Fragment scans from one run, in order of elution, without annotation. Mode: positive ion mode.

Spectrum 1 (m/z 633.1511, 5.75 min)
| m/z | rel. int. |
|---|---|
| 108.0819 | 4 |
| 223.0640 | 3 |
| 298.0980 | 3 |
| 355.0685 | 3 |
| 357.0694 | 4 |
| 365.1355 | 3 |
| 372.0987 | 5 |
| 373.0985 | 6 |
| 374.0853 | 3 |
| 375.0995 | 3 |
| 447.1154 | 3 |
| 613.3797 | 3 |
| 630.2044 | 3 |
| 633.1488 | 100 |

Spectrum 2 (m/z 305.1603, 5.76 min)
| m/z | rel. int. |
|---|---|
| 164.9065 | 3 |
| 262.8318 | 4 |
| 296.0414 | 4 |
| 303.0936 | 2 |
| 303.1475 | 10 |
| 303.2224 | 3 |
| 305.1573 | 100 |

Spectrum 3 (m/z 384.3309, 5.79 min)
| m/z | rel. int. |
|---|---|
| 81.0647 | 3 |
| 149.0525 | 2 |
| 181.1257 | 3 |
| 237.1092 | 3 |
| 267.1471 | 2 |
| 271.2283 | 3 |
| 303.3260 | 3 |
| 330.1091 | 3 |
| 337.9452 | 2 |
| 338.3434 | 15 |
| 340.9680 | 2 |
| 382.3327 | 8 |
| 382.4129 | 3 |
| 384.3307 | 100 |

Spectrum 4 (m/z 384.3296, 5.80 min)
| m/z | rel. int. |
|---|---|
| 109.1021 | 3 |
| 169.0901 | 2 |
| 171.0057 | 3 |
| 173.0225 | 2 |
| 201.0536 | 2 |
| 232.0386 | 2 |
| 279.1176 | 3 |
| 323.0593 | 2 |
| 338.2428 | 3 |
| 338.3432 | 14 |
| 382.1288 | 2 |
| 382.2386 | 4 |
| 382.3374 | 5 |
| 384.3288 | 100 |

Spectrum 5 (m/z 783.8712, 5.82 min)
| m/z | rel. int. |
|---|---|
| 99.0694 | 5 |
| 117.0882 | 6 |
| 175.1308 | 11 |
| 231.1654 | 5 |
| 233.1752 | 7 |
| 302.2181 | 6 |
| 516.3512 | 5 |
| 532.3040 | 5 |
| 781.1838 | 10 |
| 781.8795 | 8 |
| 782.0009 | 5 |
| 782.1607 | 6 |
| 782.2152 | 12 |
| 783.8744 | 100 |

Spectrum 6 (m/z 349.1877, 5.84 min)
| m/z | rel. int. |
|---|---|
| 133.9262 | 4 |
| 139.0733 | 6 |
| 171.0140 | 7 |
| 228.8831 | 4 |
| 243.9221 | 4 |
| 292.1371 | 4 |
| 315.1941 | 4 |
| 323.1671 | 7 |
| 347.1839 | 10 |
| 347.2575 | 4 |
| 349.1837 | 100 |

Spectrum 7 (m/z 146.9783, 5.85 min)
| m/z | rel. int. |
|---|---|
| 105.9492 | 4 |
| 121.9616 | 9 |
| 123.9612 | 100 |
| 133.9568 | 12 |
| 146.9759 | 24 |

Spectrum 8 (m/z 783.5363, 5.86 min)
| m/z | rel. int. |
|---|---|
| 99.0760 | 7 |
| 117.0871 | 11 |
| 175.1336 | 7 |
| 176.1266 | 6 |
| 233.1706 | 9 |
| 305.8713 | 11 |
| 384.2633 | 6 |
| 438.2880 | 9 |
| 445.2353 | 7 |
| 467.3084 | 6 |
| 554.8735 | 5 |
| 781.1893 | 9 |
| 781.8903 | 8 |
| 783.5377 | 100 |

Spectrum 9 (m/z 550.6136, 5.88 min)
| m/z | rel. int. |
|---|---|
| 181.0873 | 46 |
| 198.1731 | 60 |
| 237.2161 | 69 |
| 296.3689 | 48 |
| 297.3372 | 52 |
| 298.3410 | 96 |
| 337.1062 | 65 |
| 338.1055 | 50 |
| 480.3336 | 56 |
| 481.3694 | 56 |
| 527.8950 | 58 |
| 545.8907 | 60 |
| 548.6143 | 100 |
| 548.7849 | 58 |

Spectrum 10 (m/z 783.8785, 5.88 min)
| m/z | rel. int. |
|---|---|
| 117.0853 | 8 |
| 137.1035 | 5 |
| 175.1315 | 21 |
| 233.1733 | 6 |
| 286.1355 | 6 |
| 371.2402 | 6 |
| 446.2243 | 6 |
| 466.3038 | 6 |
| 564.3950 | 6 |
| 753.4660 | 6 |
| 770.2354 | 7 |
| 781.1853 | 7 |
| 782.0450 | 6 |
| 783.8708 | 100 |

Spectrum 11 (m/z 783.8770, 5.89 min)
| m/z | rel. int. |
|---|---|
| 137.1050 | 7 |
| 175.1292 | 5 |
| 215.1485 | 4 |
| 233.1766 | 5 |
| 234.1754 | 7 |
| 389.2592 | 4 |
| 393.3058 | 5 |
| 409.2696 | 6 |
| 503.7962 | 5 |
| 505.3342 | 4 |
| 737.5021 | 8 |
| 781.8852 | 4 |
| 782.1899 | 10 |
| 783.8753 | 100 |

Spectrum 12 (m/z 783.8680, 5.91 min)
| m/z | rel. int. |
|---|---|
| 115.0731 | 8 |
| 117.0834 | 6 |
| 175.1333 | 16 |
| 214.1207 | 6 |
| 233.1779 | 13 |
| 261.1399 | 8 |
| 337.1049 | 16 |
| 467.3138 | 7 |
| 612.4226 | 7 |
| 724.6092 | 7 |
| 776.8976 | 6 |
| 781.8950 | 8 |
| 782.1969 | 12 |
| 783.8704 | 100 |

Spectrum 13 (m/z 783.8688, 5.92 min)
| m/z | rel. int. |
|---|---|
| 108.0805 | 3 |
| 175.1380 | 5 |
| 176.1357 | 4 |
| 233.1732 | 5 |
| 337.1068 | 5 |
| 406.7962 | 4 |
| 672.0679 | 5 |
| 702.1144 | 4 |
| 713.0444 | 4 |
| 721.6931 | 5 |
| 781.1936 | 5 |
| 782.1407 | 4 |
| 782.1929 | 5 |
| 783.8735 | 100 |

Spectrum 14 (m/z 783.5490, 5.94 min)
| m/z | rel. int. |
|---|---|
| 117.0894 | 9 |
| 137.1033 | 6 |
| 166.1288 | 6 |
| 175.1294 | 27 |
| 196.1520 | 6 |
| 233.1801 | 10 |
| 273.1899 | 6 |
| 325.2171 | 21 |
| 337.1125 | 10 |
| 349.2544 | 7 |
| 365.1494 | 7 |
| 781.1880 | 15 |
| 781.8883 | 11 |
| 783.5372 | 100 |

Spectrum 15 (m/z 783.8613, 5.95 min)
| m/z | rel. int. |
|---|---|
| 117.0878 | 6 |
| 233.1749 | 6 |
| 325.2198 | 4 |
| 337.0985 | 5 |
| 337.1196 | 5 |
| 459.3225 | 4 |
| 525.3498 | 4 |
| 563.3653 | 6 |
| 676.4361 | 4 |
| 679.4536 | 6 |
| 781.1872 | 10 |
| 781.8793 | 5 |
| 782.1956 | 7 |
| 783.8699 | 100 |

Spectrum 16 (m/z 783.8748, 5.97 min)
| m/z | rel. int. |
|---|---|
| 175.1273 | 7 |
| 233.1735 | 6 |
| 293.1977 | 9 |
| 337.1024 | 10 |
| 364.4236 | 7 |
| 409.2542 | 6 |
| 429.2783 | 5 |
| 483.3497 | 6 |
| 603.9258 | 5 |
| 660.5067 | 7 |
| 759.3394 | 5 |
| 781.2043 | 6 |
| 782.2422 | 7 |
| 783.8689 | 100 |

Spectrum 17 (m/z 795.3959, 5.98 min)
| m/z | rel. int. |
|---|---|
| 151.0644 | 11 |
| 159.1404 | 10 |
| 267.1678 | 10 |
| 294.2379 | 11 |
| 302.1982 | 13 |
| 308.3195 | 10 |
| 325.2136 | 12 |
| 335.1308 | 11 |
| 337.1044 | 100 |
| 338.1049 | 10 |
| 380.2484 | 10 |
| 409.2650 | 18 |
| 467.3132 | 12 |
| 553.3575 | 11 |

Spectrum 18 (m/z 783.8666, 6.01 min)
| m/z | rel. int. |
|---|---|
| 87.0395 | 6 |
| 108.0815 | 3 |
| 117.0846 | 7 |
| 175.1317 | 5 |
| 273.1865 | 5 |
| 306.2195 | 4 |
| 331.2076 | 3 |
| 337.1028 | 5 |
| 445.2317 | 5 |
| 467.3081 | 3 |
| 468.8231 | 5 |
| 781.1801 | 3 |
| 782.1990 | 4 |
| 783.8711 | 100 |

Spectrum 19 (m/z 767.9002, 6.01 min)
| m/z | rel. int. |
|---|---|
| 99.0765 | 27 |
| 108.0830 | 25 |
| 115.0717 | 36 |
| 117.0883 | 49 |
| 137.1014 | 27 |
| 157.1204 | 25 |
| 166.1269 | 100 |
| 175.1296 | 67 |
| 195.1469 | 34 |
| 224.1676 | 33 |
| 233.1750 | 86 |
| 253.8442 | 31 |
| 264.1830 | 25 |
| 563.3726 | 32 |

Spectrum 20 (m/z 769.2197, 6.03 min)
| m/z | rel. int. |
|---|---|
| 87.0400 | 32 |
| 99.0759 | 47 |
| 108.0826 | 43 |
| 117.0881 | 100 |
| 137.1042 | 56 |
| 166.1277 | 78 |
| 175.1327 | 88 |
| 186.1268 | 33 |
| 195.1472 | 32 |
| 233.1764 | 56 |
| 244.1651 | 39 |
| 253.8463 | 30 |
| 563.3757 | 43 |
| 621.4177 | 36 |

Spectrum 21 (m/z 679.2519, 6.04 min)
| m/z | rel. int. |
|---|---|
| 108.0795 | 2 |
| 337.1049 | 46 |
| 338.1072 | 12 |
| 365.1368 | 100 |
| 366.1404 | 32 |
| 367.1398 | 3 |

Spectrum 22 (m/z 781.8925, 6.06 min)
| m/z | rel. int. |
|---|---|
| 117.0885 | 100 |
| 157.1191 | 51 |
| 175.1302 | 36 |
| 233.1674 | 57 |
| 273.1624 | 47 |
| 291.2130 | 45 |
| 320.1764 | 29 |
| 337.1102 | 38 |
| 351.2195 | 41 |
| 416.9829 | 27 |
| 467.3157 | 36 |
| 525.3723 | 28 |
| 641.4467 | 29 |
| 781.8922 | 45 |

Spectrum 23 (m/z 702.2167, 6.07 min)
| m/z | rel. int. |
|---|---|
| 281.0502 | 30 |
| 285.0084 | 40 |
| 297.0806 | 29 |
| 298.0823 | 23 |
| 299.0595 | 71 |
| 301.0496 | 19 |
| 355.0681 | 74 |
| 356.0789 | 68 |
| 359.0489 | 20 |
| 365.1387 | 68 |
| 371.1037 | 100 |
| 372.1016 | 45 |
| 429.0897 | 32 |
| 445.1181 | 77 |

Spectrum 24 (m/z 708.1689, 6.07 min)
| m/z | rel. int. |
|---|---|
| 147.0586 | 3 |
| 193.1931 | 3 |
| 195.8024 | 4 |
| 223.0763 | 4 |
| 275.0602 | 3 |
| 313.0113 | 3 |
| 337.1059 | 14 |
| 365.1365 | 100 |
| 366.1388 | 34 |
| 395.1666 | 3 |
| 448.1223 | 5 |
| 660.5327 | 3 |
| 694.6534 | 3 |
| 708.1678 | 55 |

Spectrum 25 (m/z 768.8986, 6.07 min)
| m/z | rel. int. |
|---|---|
| 99.0756 | 44 |
| 108.0819 | 56 |
| 115.0712 | 32 |
| 117.0871 | 74 |
| 137.1014 | 44 |
| 157.1205 | 44 |
| 166.1272 | 49 |
| 175.1311 | 100 |
| 195.8036 | 30 |
| 215.1478 | 50 |
| 233.1763 | 61 |
| 244.1629 | 39 |
| 447.3011 | 31 |
| 563.3740 | 30 |

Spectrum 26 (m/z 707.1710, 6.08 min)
| m/z | rel. int. |
|---|---|
| 224.0596 | 5 |
| 299.0664 | 3 |
| 337.0680 | 3 |
| 337.1060 | 11 |
| 337.2734 | 3 |
| 357.0688 | 3 |
| 361.0272 | 4 |
| 365.1369 | 100 |
| 366.1414 | 30 |
| 371.0978 | 6 |
| 373.0949 | 4 |
| 696.1267 | 5 |
| 705.5025 | 4 |
| 707.1656 | 48 |

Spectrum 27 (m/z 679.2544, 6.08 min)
| m/z | rel. int. |
|---|---|
| 337.1039 | 48 |
| 338.1094 | 9 |
| 339.1116 | 2 |
| 365.1369 | 100 |
| 366.1397 | 16 |
| 367.1393 | 4 |

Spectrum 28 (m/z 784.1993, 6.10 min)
| m/z | rel. int. |
|---|---|
| 99.0780 | 7 |
| 108.0817 | 11 |
| 115.0713 | 7 |
| 117.0858 | 9 |
| 175.1333 | 13 |
| 186.1194 | 8 |
| 195.1514 | 8 |
| 233.1812 | 7 |
| 328.6835 | 8 |
| 365.1339 | 18 |
| 467.8071 | 8 |
| 621.4239 | 7 |
| 782.5407 | 9 |
| 784.2044 | 100 |

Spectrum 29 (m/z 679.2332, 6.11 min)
| m/z | rel. int. |
|---|---|
| 337.1047 | 44 |
| 338.1120 | 9 |
| 365.1365 | 100 |
| 366.1407 | 22 |
| 367.1482 | 2 |

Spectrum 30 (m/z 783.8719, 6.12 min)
| m/z | rel. int. |
|---|---|
| 115.0707 | 4 |
| 117.0859 | 6 |
| 175.1218 | 5 |
| 175.1348 | 5 |
| 214.1415 | 4 |
| 273.1849 | 5 |
| 291.2145 | 4 |
| 337.1002 | 4 |
| 383.2554 | 5 |
| 496.8608 | 4 |
| 737.5009 | 5 |
| 781.2010 | 4 |
| 782.2272 | 9 |
| 783.8707 | 100 |

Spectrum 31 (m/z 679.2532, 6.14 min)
| m/z | rel. int. |
|---|---|
| 337.1035 | 42 |
| 338.1071 | 13 |
| 339.1198 | 2 |
| 365.1366 | 100 |
| 366.1380 | 24 |

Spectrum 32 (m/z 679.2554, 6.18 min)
| m/z | rel. int. |
|---|---|
| 166.1289 | 2 |
| 337.1042 | 55 |
| 338.1089 | 13 |
| 365.1361 | 100 |
| 366.1423 | 25 |
| 367.1432 | 4 |

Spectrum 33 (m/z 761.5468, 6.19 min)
| m/z | rel. int. |
|---|---|
| 99.0739 | 12 |
| 101.0903 | 17 |
| 108.0819 | 24 |
| 115.0723 | 23 |
| 116.0778 | 17 |
| 117.0874 | 100 |
| 166.1286 | 22 |
| 175.1318 | 73 |
| 224.1702 | 13 |
| 233.1736 | 42 |
| 291.2189 | 18 |
| 349.2633 | 23 |
| 407.2992 | 17 |
| 600.4554 | 16 |

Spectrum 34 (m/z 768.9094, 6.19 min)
| m/z | rel. int. |
|---|---|
| 87.0391 | 42 |
| 99.0757 | 72 |
| 108.0824 | 46 |
| 115.0713 | 49 |
| 117.0889 | 100 |
| 166.1249 | 100 |
| 175.1319 | 89 |
| 195.1478 | 61 |
| 233.1738 | 97 |
| 244.1651 | 35 |
| 273.1866 | 68 |
| 302.2107 | 36 |
| 389.2723 | 38 |
| 514.3618 | 36 |

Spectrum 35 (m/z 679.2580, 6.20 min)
| m/z | rel. int. |
|---|---|
| 337.1044 | 53 |
| 338.1092 | 14 |
| 339.1145 | 3 |
| 365.1373 | 100 |
| 366.1393 | 44 |

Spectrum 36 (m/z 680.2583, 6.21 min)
| m/z | rel. int. |
|---|---|
| 337.1047 | 40 |
| 338.1081 | 9 |
| 365.1360 | 100 |
| 366.1377 | 16 |

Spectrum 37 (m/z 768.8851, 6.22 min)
| m/z | rel. int. |
|---|---|
| 108.0808 | 71 |
| 117.0872 | 100 |
| 137.1049 | 95 |
| 157.1194 | 64 |
| 166.1248 | 93 |
| 175.1322 | 92 |
| 195.1460 | 67 |
| 215.1469 | 57 |
| 224.1717 | 45 |
| 233.1758 | 64 |
| 244.1643 | 37 |
| 253.8466 | 48 |
| 273.1956 | 46 |
| 291.2172 | 43 |

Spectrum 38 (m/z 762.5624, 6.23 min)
| m/z | rel. int. |
|---|---|
| 87.0390 | 21 |
| 99.0763 | 48 |
| 101.0914 | 22 |
| 108.0836 | 15 |
| 115.0733 | 31 |
| 117.0859 | 100 |
| 137.1058 | 39 |
| 157.1149 | 12 |
| 166.1275 | 29 |
| 175.1290 | 80 |
| 231.1586 | 9 |
| 233.1739 | 42 |
| 291.2138 | 14 |
| 349.2576 | 25 |

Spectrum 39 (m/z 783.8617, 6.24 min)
| m/z | rel. int. |
|---|---|
| 101.0908 | 4 |
| 108.0842 | 5 |
| 115.0696 | 4 |
| 117.0883 | 5 |
| 157.1168 | 4 |
| 175.1336 | 8 |
| 252.8527 | 4 |
| 337.1050 | 5 |
| 365.1405 | 5 |
| 380.2430 | 5 |
| 441.2888 | 5 |
| 496.8332 | 7 |
| 782.2131 | 6 |
| 783.8712 | 100 |

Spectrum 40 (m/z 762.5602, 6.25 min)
| m/z | rel. int. |
|---|---|
| 87.0374 | 24 |
| 99.0766 | 19 |
| 108.0824 | 47 |
| 115.0708 | 35 |
| 117.0878 | 100 |
| 137.1049 | 19 |
| 157.1216 | 16 |
| 166.1261 | 15 |
| 175.1306 | 71 |
| 195.1505 | 15 |
| 233.1705 | 36 |
| 291.2105 | 19 |
| 407.3060 | 14 |
| 599.4370 | 15 |

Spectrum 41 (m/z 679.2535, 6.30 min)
| m/z | rel. int. |
|---|---|
| 337.1048 | 54 |
| 338.1104 | 13 |
| 365.1363 | 100 |
| 366.1393 | 26 |
| 367.1427 | 4 |

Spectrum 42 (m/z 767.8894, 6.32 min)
| m/z | rel. int. |
|---|---|
| 99.0770 | 26 |
| 108.0825 | 48 |
| 115.0718 | 56 |
| 117.0871 | 100 |
| 137.1043 | 52 |
| 166.1273 | 40 |
| 175.1294 | 62 |
| 186.1212 | 28 |
| 195.1465 | 79 |
| 214.1342 | 27 |
| 215.1443 | 36 |
| 233.1747 | 53 |
| 273.1921 | 31 |
| 505.3401 | 35 |

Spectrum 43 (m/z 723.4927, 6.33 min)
| m/z | rel. int. |
|---|---|
| 383.1403 | 11 |
| 495.2636 | 20 |
| 496.2621 | 8 |
| 551.3258 | 34 |
| 552.3333 | 9 |
| 553.3443 | 7 |
| 607.3911 | 36 |
| 608.4008 | 20 |
| 663.4526 | 100 |
| 664.4614 | 53 |
| 665.4590 | 12 |
| 685.4381 | 41 |
| 686.4304 | 13 |
| 721.4681 | 10 |

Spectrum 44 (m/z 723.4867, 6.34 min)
| m/z | rel. int. |
|---|---|
| 327.0750 | 5 |
| 439.2079 | 12 |
| 495.2650 | 20 |
| 496.2690 | 12 |
| 551.3290 | 40 |
| 552.3322 | 9 |
| 607.3919 | 34 |
| 608.3902 | 14 |
| 609.3964 | 5 |
| 663.4534 | 100 |
| 664.4586 | 37 |
| 665.4539 | 10 |
| 685.4336 | 44 |
| 686.4467 | 13 |

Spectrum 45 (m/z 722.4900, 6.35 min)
| m/z | rel. int. |
|---|---|
| 383.1434 | 7 |
| 439.1997 | 10 |
| 440.2065 | 7 |
| 495.2646 | 26 |
| 551.3266 | 26 |
| 552.3305 | 11 |
| 607.3952 | 46 |
| 608.3952 | 23 |
| 609.3962 | 6 |
| 663.4531 | 100 |
| 664.4538 | 42 |
| 665.4574 | 12 |
| 685.4377 | 28 |
| 686.4384 | 10 |

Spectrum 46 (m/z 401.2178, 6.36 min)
| m/z | rel. int. |
|---|---|
| 163.0713 | 16 |
| 178.9686 | 11 |
| 199.0610 | 15 |
| 241.0816 | 12 |
| 281.0847 | 14 |
| 352.6784 | 100 |
| 353.1803 | 14 |
| 353.6848 | 14 |
| 354.1775 | 13 |
| 358.1969 | 14 |
| 368.0028 | 12 |
| 377.0024 | 19 |
| 378.0011 | 13 |
| 399.3091 | 92 |

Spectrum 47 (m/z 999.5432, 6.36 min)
| m/z | rel. int. |
|---|---|
| 337.1047 | 100 |
| 338.1070 | 15 |
| 339.1098 | 5 |
| 685.4400 | 20 |
| 686.4316 | 4 |
| 687.4380 | 2 |
| 996.6802 | 2 |

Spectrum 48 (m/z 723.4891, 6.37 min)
| m/z | rel. int. |
|---|---|
| 383.1422 | 4 |
| 439.2051 | 8 |
| 495.2673 | 15 |
| 496.2650 | 6 |
| 551.3273 | 23 |
| 552.3328 | 8 |
| 607.3926 | 36 |
| 608.3922 | 12 |
| 663.4532 | 100 |
| 664.4548 | 40 |
| 665.4621 | 11 |
| 666.4660 | 2 |
| 685.4349 | 26 |
| 686.4394 | 9 |

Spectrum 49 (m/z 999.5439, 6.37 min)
| m/z | rel. int. |
|---|---|
| 337.1051 | 100 |
| 338.1119 | 15 |
| 339.1130 | 3 |
| 685.4435 | 17 |
| 686.4366 | 7 |
| 687.4785 | 3 |

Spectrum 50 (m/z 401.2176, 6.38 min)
| m/z | rel. int. |
|---|---|
| 115.9588 | 13 |
| 163.0708 | 39 |
| 262.0531 | 18 |
| 319.9699 | 13 |
| 347.9950 | 14 |
| 352.6771 | 100 |
| 353.1813 | 65 |
| 353.6731 | 15 |
| 354.1841 | 20 |
| 360.1835 | 11 |
| 378.0047 | 20 |
| 379.0026 | 16 |
| 389.7064 | 33 |
| 399.3138 | 53 |

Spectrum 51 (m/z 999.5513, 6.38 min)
| m/z | rel. int. |
|---|---|
| 335.1750 | 3 |
| 337.1060 | 100 |
| 338.1082 | 25 |
| 339.1144 | 2 |
| 371.1045 | 4 |
| 685.4371 | 19 |
| 686.4389 | 10 |

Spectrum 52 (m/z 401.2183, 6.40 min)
| m/z | rel. int. |
|---|---|
| 163.0705 | 16 |
| 299.1628 | 13 |
| 352.6790 | 100 |
| 353.1814 | 26 |
| 353.6742 | 27 |
| 354.1752 | 12 |
| 357.9953 | 11 |
| 360.1872 | 11 |
| 367.9941 | 12 |
| 377.9987 | 29 |
| 379.0031 | 17 |
| 389.7235 | 20 |
| 399.1285 | 13 |
| 399.3074 | 57 |

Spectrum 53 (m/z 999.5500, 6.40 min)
| m/z | rel. int. |
|---|---|
| 337.1046 | 100 |
| 338.1109 | 17 |
| 339.1133 | 5 |
| 685.4340 | 13 |
| 685.4916 | 2 |
| 686.4397 | 6 |
| 999.5614 | 2 |

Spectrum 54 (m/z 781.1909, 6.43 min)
| m/z | rel. int. |
|---|---|
| 117.0853 | 28 |
| 124.0831 | 22 |
| 175.1305 | 37 |
| 226.0438 | 22 |
| 285.0089 | 25 |
| 299.0596 | 19 |
| 337.1034 | 35 |
| 356.0703 | 16 |
| 357.0638 | 16 |
| 371.0910 | 17 |
| 372.1022 | 18 |
| 373.0977 | 16 |
| 663.4661 | 17 |
| 781.1834 | 100 |

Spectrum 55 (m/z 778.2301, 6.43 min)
| m/z | rel. int. |
|---|---|
| 285.0075 | 31 |
| 299.0628 | 44 |
| 325.2239 | 31 |
| 355.0720 | 100 |
| 359.0283 | 26 |
| 371.1012 | 86 |
| 372.1050 | 39 |
| 429.0805 | 41 |
| 445.1166 | 44 |
| 496.3224 | 39 |
| 496.8344 | 36 |
| 503.1075 | 33 |
| 525.3483 | 41 |
| 583.8942 | 33 |

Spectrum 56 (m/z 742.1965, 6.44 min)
| m/z | rel. int. |
|---|---|
| 225.0433 | 25 |
| 239.0917 | 31 |
| 281.0497 | 25 |
| 299.0623 | 100 |
| 300.0591 | 33 |
| 355.0696 | 41 |
| 359.0275 | 75 |
| 415.0349 | 40 |
| 429.0906 | 48 |
| 430.0885 | 31 |
| 431.0841 | 23 |
| 503.1039 | 52 |
| 504.1127 | 45 |
| 505.1017 | 28 |

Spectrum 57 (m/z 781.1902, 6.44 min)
| m/z | rel. int. |
|---|---|
| 99.0777 | 23 |
| 117.0868 | 100 |
| 137.1048 | 33 |
| 166.1260 | 34 |
| 175.1321 | 46 |
| 244.1670 | 38 |
| 264.1808 | 24 |
| 299.0595 | 25 |
| 337.1016 | 61 |
| 371.1012 | 44 |
| 380.2471 | 32 |
| 495.8237 | 28 |
| 551.3301 | 23 |
| 781.1924 | 72 |

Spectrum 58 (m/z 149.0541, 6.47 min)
| m/z | rel. int. |
|---|---|
| 105.0321 | 10 |
| 105.0632 | 7 |
| 107.0575 | 10 |
| 108.0764 | 5 |
| 123.9579 | 5 |
| 126.9661 | 6 |
| 149.0573 | 100 |

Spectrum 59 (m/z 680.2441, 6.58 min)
| m/z | rel. int. |
|---|---|
| 337.1041 | 44 |
| 338.1075 | 10 |
| 365.1365 | 100 |
| 366.1419 | 19 |
| 367.1387 | 5 |

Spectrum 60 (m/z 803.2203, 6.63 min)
| m/z | rel. int. |
|---|---|
| 108.0829 | 27 |
| 117.0885 | 38 |
| 175.1343 | 34 |
| 211.1031 | 21 |
| 225.1609 | 18 |
| 227.8195 | 23 |
| 234.1581 | 16 |
| 325.2093 | 20 |
| 337.1134 | 26 |
| 364.2394 | 16 |
| 575.3912 | 22 |
| 583.3896 | 17 |
| 801.4529 | 22 |
| 803.2140 | 100 |

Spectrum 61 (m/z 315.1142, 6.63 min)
| m/z | rel. int. |
|---|---|
| 116.0671 | 6 |
| 149.0583 | 100 |
| 150.0606 | 11 |
| 189.0876 | 5 |
| 202.1342 | 7 |
| 209.1159 | 6 |
| 221.9891 | 7 |
| 256.1718 | 6 |
| 268.0219 | 6 |
| 268.0988 | 18 |
| 268.2333 | 5 |
| 277.2260 | 6 |
| 281.1742 | 7 |
| 311.8232 | 6 |

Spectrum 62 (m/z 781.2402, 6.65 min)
| m/z | rel. int. |
|---|---|
| 99.0742 | 30 |
| 101.0896 | 18 |
| 108.0819 | 17 |
| 115.0711 | 14 |
| 117.0869 | 100 |
| 137.1008 | 29 |
| 157.1200 | 14 |
| 166.1281 | 22 |
| 175.1308 | 46 |
| 195.1495 | 21 |
| 233.1729 | 30 |
| 367.2718 | 12 |
| 541.3969 | 13 |
| 759.0878 | 12 |

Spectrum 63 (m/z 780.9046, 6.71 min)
| m/z | rel. int. |
|---|---|
| 87.0394 | 48 |
| 99.0735 | 20 |
| 108.0818 | 52 |
| 115.0714 | 44 |
| 117.0874 | 67 |
| 137.1043 | 41 |
| 157.1227 | 34 |
| 159.1375 | 18 |
| 166.1244 | 17 |
| 175.1313 | 100 |
| 204.1553 | 34 |
| 233.1759 | 34 |
| 291.2199 | 31 |
| 349.2555 | 27 |

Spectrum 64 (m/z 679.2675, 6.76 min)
| m/z | rel. int. |
|---|---|
| 337.1054 | 38 |
| 338.1101 | 11 |
| 365.1367 | 100 |
| 366.1425 | 22 |
| 367.1425 | 3 |

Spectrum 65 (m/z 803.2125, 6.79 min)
| m/z | rel. int. |
|---|---|
| 87.0366 | 9 |
| 117.0874 | 25 |
| 119.0937 | 9 |
| 166.1254 | 10 |
| 175.1352 | 12 |
| 195.0697 | 7 |
| 215.1617 | 8 |
| 247.0624 | 8 |
| 380.7451 | 8 |
| 534.3410 | 9 |
| 655.3491 | 10 |
| 801.2271 | 8 |
| 801.5626 | 10 |
| 803.2224 | 100 |

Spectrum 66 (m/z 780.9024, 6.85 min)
| m/z | rel. int. |
|---|---|
| 101.0934 | 12 |
| 108.0824 | 17 |
| 115.0676 | 13 |
| 117.0865 | 100 |
| 157.1186 | 9 |
| 166.1255 | 17 |
| 175.1324 | 78 |
| 176.1356 | 15 |
| 195.1516 | 19 |
| 233.1800 | 19 |
| 253.1987 | 9 |
| 262.2076 | 13 |
| 291.2259 | 11 |
| 320.2460 | 8 |

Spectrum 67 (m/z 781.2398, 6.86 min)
| m/z | rel. int. |
|---|---|
| 87.0396 | 20 |
| 99.0755 | 27 |
| 101.0920 | 33 |
| 108.0818 | 36 |
| 117.0870 | 72 |
| 137.1041 | 38 |
| 166.1258 | 20 |
| 175.1314 | 100 |
| 204.1551 | 22 |
| 233.1747 | 47 |
| 262.1963 | 16 |
| 291.2136 | 42 |
| 408.3025 | 20 |
| 523.3822 | 16 |

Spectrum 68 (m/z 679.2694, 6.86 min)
| m/z | rel. int. |
|---|---|
| 337.0601 | 2 |
| 337.1042 | 64 |
| 338.1082 | 8 |
| 339.1103 | 2 |
| 365.1364 | 100 |
| 366.1409 | 26 |
| 367.1422 | 2 |

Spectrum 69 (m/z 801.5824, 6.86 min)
| m/z | rel. int. |
|---|---|
| 101.0918 | 43 |
| 108.0827 | 70 |
| 117.0908 | 79 |
| 166.1270 | 94 |
| 175.1306 | 100 |
| 186.1225 | 94 |
| 233.1797 | 46 |
| 271.1581 | 46 |
| 309.2283 | 66 |
| 379.2461 | 49 |
| 394.0555 | 45 |
| 584.3746 | 45 |
| 669.1034 | 60 |
| 757.7215 | 61 |

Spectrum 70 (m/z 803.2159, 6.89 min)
| m/z | rel. int. |
|---|---|
| 108.0790 | 6 |
| 117.0883 | 11 |
| 158.1197 | 9 |
| 175.1298 | 29 |
| 206.1358 | 7 |
| 233.1780 | 11 |
| 291.2178 | 8 |
| 351.2235 | 8 |
| 409.2682 | 8 |
| 467.3090 | 8 |
| 467.8100 | 7 |
| 554.8635 | 7 |
| 801.5656 | 12 |
| 803.2162 | 100 |

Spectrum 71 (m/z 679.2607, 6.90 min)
| m/z | rel. int. |
|---|---|
| 337.1059 | 44 |
| 338.1072 | 9 |
| 339.1076 | 2 |
| 365.1365 | 100 |
| 366.1385 | 19 |
| 367.1439 | 3 |

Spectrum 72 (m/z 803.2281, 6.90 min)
| m/z | rel. int. |
|---|---|
| 99.0711 | 9 |
| 117.0883 | 23 |
| 166.1312 | 8 |
| 175.1319 | 21 |
| 176.1330 | 7 |
| 233.1755 | 20 |
| 364.2505 | 8 |
| 407.3129 | 7 |
| 467.3140 | 7 |
| 525.3455 | 8 |
| 583.8962 | 8 |
| 801.2265 | 15 |
| 801.5752 | 8 |
| 803.2209 | 100 |

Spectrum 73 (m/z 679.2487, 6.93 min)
| m/z | rel. int. |
|---|---|
| 337.1041 | 55 |
| 338.1075 | 12 |
| 365.1365 | 100 |
| 366.1383 | 23 |
| 367.1495 | 2 |

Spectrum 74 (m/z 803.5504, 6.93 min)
| m/z | rel. int. |
|---|---|
| 101.0883 | 12 |
| 117.0867 | 13 |
| 175.1324 | 35 |
| 233.1744 | 38 |
| 291.2144 | 17 |
| 380.2408 | 24 |
| 389.2459 | 15 |
| 409.2660 | 14 |
| 438.7969 | 16 |
| 525.8367 | 13 |
| 554.3566 | 16 |
| 621.4276 | 16 |
| 801.2296 | 14 |
| 803.5547 | 100 |

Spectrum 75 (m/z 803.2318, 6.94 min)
| m/z | rel. int. |
|---|---|
| 99.0817 | 27 |
| 101.0913 | 33 |
| 117.0866 | 65 |
| 157.1188 | 30 |
| 175.1308 | 62 |
| 186.1244 | 35 |
| 203.0928 | 27 |
| 233.1718 | 39 |
| 286.8571 | 35 |
| 337.0911 | 31 |
| 438.7976 | 44 |
| 447.2891 | 27 |
| 554.3775 | 31 |
| 801.5624 | 100 |

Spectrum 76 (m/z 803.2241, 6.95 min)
| m/z | rel. int. |
|---|---|
| 115.0706 | 7 |
| 117.0849 | 8 |
| 157.1012 | 8 |
| 166.1224 | 10 |
| 175.1279 | 13 |
| 195.1458 | 8 |
| 233.1766 | 15 |
| 273.1840 | 11 |
| 291.2189 | 11 |
| 349.2477 | 8 |
| 407.2878 | 9 |
| 795.5485 | 8 |
| 801.5773 | 11 |
| 803.2175 | 100 |

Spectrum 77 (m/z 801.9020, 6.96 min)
| m/z | rel. int. |
|---|---|
| 108.0811 | 53 |
| 117.0878 | 100 |
| 175.1291 | 67 |
| 195.1464 | 50 |
| 233.1740 | 33 |
| 251.8067 | 35 |
| 262.1996 | 39 |
| 293.6802 | 38 |
| 305.0841 | 38 |
| 415.2418 | 33 |
| 496.3322 | 37 |
| 505.3403 | 35 |
| 691.0142 | 34 |
| 737.5026 | 37 |

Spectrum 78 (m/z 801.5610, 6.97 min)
| m/z | rel. int. |
|---|---|
| 87.0350 | 55 |
| 117.0881 | 99 |
| 166.1264 | 100 |
| 175.1325 | 47 |
| 193.7729 | 60 |
| 215.1446 | 51 |
| 233.1036 | 47 |
| 262.7043 | 52 |
| 296.8575 | 61 |
| 408.2643 | 45 |
| 467.8055 | 61 |
| 496.8316 | 56 |
| 525.3417 | 55 |
| 536.8787 | 48 |

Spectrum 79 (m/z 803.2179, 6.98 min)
| m/z | rel. int. |
|---|---|
| 99.0725 | 8 |
| 108.0829 | 10 |
| 115.0719 | 10 |
| 117.0882 | 21 |
| 175.1308 | 14 |
| 233.1752 | 14 |
| 273.1810 | 12 |
| 409.2531 | 8 |
| 409.7654 | 8 |
| 446.3577 | 8 |
| 795.5562 | 9 |
| 801.2333 | 11 |
| 801.5755 | 15 |
| 803.2181 | 100 |

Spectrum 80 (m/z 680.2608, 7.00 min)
| m/z | rel. int. |
|---|---|
| 243.1000 | 2 |
| 337.1078 | 47 |
| 338.1044 | 8 |
| 339.1046 | 2 |
| 365.1378 | 100 |
| 366.1398 | 22 |
| 367.1426 | 4 |
| 625.3826 | 3 |

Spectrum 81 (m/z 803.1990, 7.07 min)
| m/z | rel. int. |
|---|---|
| 87.0397 | 33 |
| 101.0932 | 26 |
| 117.0879 | 100 |
| 155.0751 | 21 |
| 157.1221 | 37 |
| 175.1290 | 33 |
| 224.1742 | 26 |
| 233.1747 | 25 |
| 234.1767 | 22 |
| 363.9154 | 28 |
| 505.3344 | 21 |
| 583.3989 | 20 |
| 801.2331 | 64 |
| 801.5573 | 62 |

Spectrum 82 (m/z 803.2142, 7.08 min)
| m/z | rel. int. |
|---|---|
| 99.0776 | 9 |
| 108.0811 | 6 |
| 117.0852 | 13 |
| 137.0990 | 7 |
| 174.0708 | 6 |
| 233.1753 | 18 |
| 273.1827 | 6 |
| 291.2055 | 9 |
| 505.3473 | 6 |
| 670.4500 | 6 |
| 679.4432 | 6 |
| 801.2381 | 10 |
| 801.5750 | 16 |
| 803.2209 | 100 |

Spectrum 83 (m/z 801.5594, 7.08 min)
| m/z | rel. int. |
|---|---|
| 87.0396 | 39 |
| 99.0748 | 39 |
| 101.0905 | 100 |
| 117.0893 | 41 |
| 157.1203 | 33 |
| 173.0636 | 38 |
| 175.1319 | 48 |
| 195.1516 | 32 |
| 291.2251 | 32 |
| 363.9102 | 38 |
| 367.2650 | 35 |
| 415.9458 | 32 |
| 570.3317 | 33 |
| 801.5476 | 39 |

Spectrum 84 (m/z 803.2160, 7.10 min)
| m/z | rel. int. |
|---|---|
| 99.0786 | 9 |
| 100.0751 | 11 |
| 108.0830 | 12 |
| 117.0875 | 35 |
| 157.1148 | 8 |
| 175.1316 | 34 |
| 273.1855 | 13 |
| 429.2882 | 9 |
| 438.2820 | 13 |
| 496.3283 | 10 |
| 554.8782 | 9 |
| 801.2321 | 15 |
| 801.5772 | 16 |
| 803.2225 | 100 |

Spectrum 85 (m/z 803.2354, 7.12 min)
| m/z | rel. int. |
|---|---|
| 108.0807 | 46 |
| 137.1041 | 74 |
| 157.1186 | 50 |
| 175.1299 | 68 |
| 232.1184 | 44 |
| 233.1734 | 89 |
| 349.2621 | 60 |
| 438.2780 | 44 |
| 438.7889 | 50 |
| 447.2938 | 53 |
| 496.3336 | 45 |
| 554.3722 | 100 |
| 801.2430 | 49 |
| 801.5698 | 79 |

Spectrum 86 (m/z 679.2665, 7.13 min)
| m/z | rel. int. |
|---|---|
| 337.1050 | 38 |
| 338.1073 | 12 |
| 365.1359 | 100 |
| 366.1388 | 23 |
| 367.1425 | 5 |

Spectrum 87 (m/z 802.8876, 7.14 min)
| m/z | rel. int. |
|---|---|
| 115.0728 | 9 |
| 117.0869 | 16 |
| 157.1243 | 15 |
| 204.1525 | 9 |
| 233.1749 | 8 |
| 273.1865 | 15 |
| 438.2944 | 12 |
| 467.3060 | 9 |
| 525.3464 | 10 |
| 597.3062 | 10 |
| 621.4185 | 9 |
| 795.5746 | 13 |
| 801.2478 | 9 |
| 802.8846 | 100 |

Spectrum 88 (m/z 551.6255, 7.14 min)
| m/z | rel. int. |
|---|---|
| 282.2862 | 4 |
| 286.3103 | 3 |
| 298.3447 | 8 |
| 306.1528 | 4 |
| 337.0952 | 6 |
| 338.1524 | 4 |
| 473.1892 | 4 |
| 508.0490 | 3 |
| 509.3121 | 5 |
| 527.2207 | 4 |
| 537.4055 | 3 |
| 548.6177 | 4 |
| 549.4734 | 4 |
| 551.6330 | 100 |

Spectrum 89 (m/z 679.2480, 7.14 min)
| m/z | rel. int. |
|---|---|
| 337.1058 | 47 |
| 338.1107 | 12 |
| 339.1054 | 3 |
| 365.1364 | 100 |
| 366.1414 | 31 |
| 367.1292 | 2 |

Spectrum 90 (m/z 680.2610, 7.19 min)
| m/z | rel. int. |
|---|---|
| 337.1055 | 47 |
| 338.1108 | 10 |
| 339.1142 | 2 |
| 365.1368 | 100 |
| 366.1402 | 16 |
| 367.1367 | 7 |

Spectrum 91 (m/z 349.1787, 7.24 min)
| m/z | rel. int. |
|---|---|
| 113.0582 | 5 |
| 173.9948 | 5 |
| 181.1007 | 6 |
| 235.1683 | 6 |
| 255.0600 | 4 |
| 267.8553 | 5 |
| 316.1967 | 6 |
| 327.1666 | 4 |
| 329.1337 | 6 |
| 331.1882 | 11 |
| 347.1382 | 6 |
| 347.1813 | 8 |
| 347.3145 | 7 |
| 349.1781 | 100 |

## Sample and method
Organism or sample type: Homo sapiens
Mass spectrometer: maXis
Run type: standard
Study: DrugMetabolism
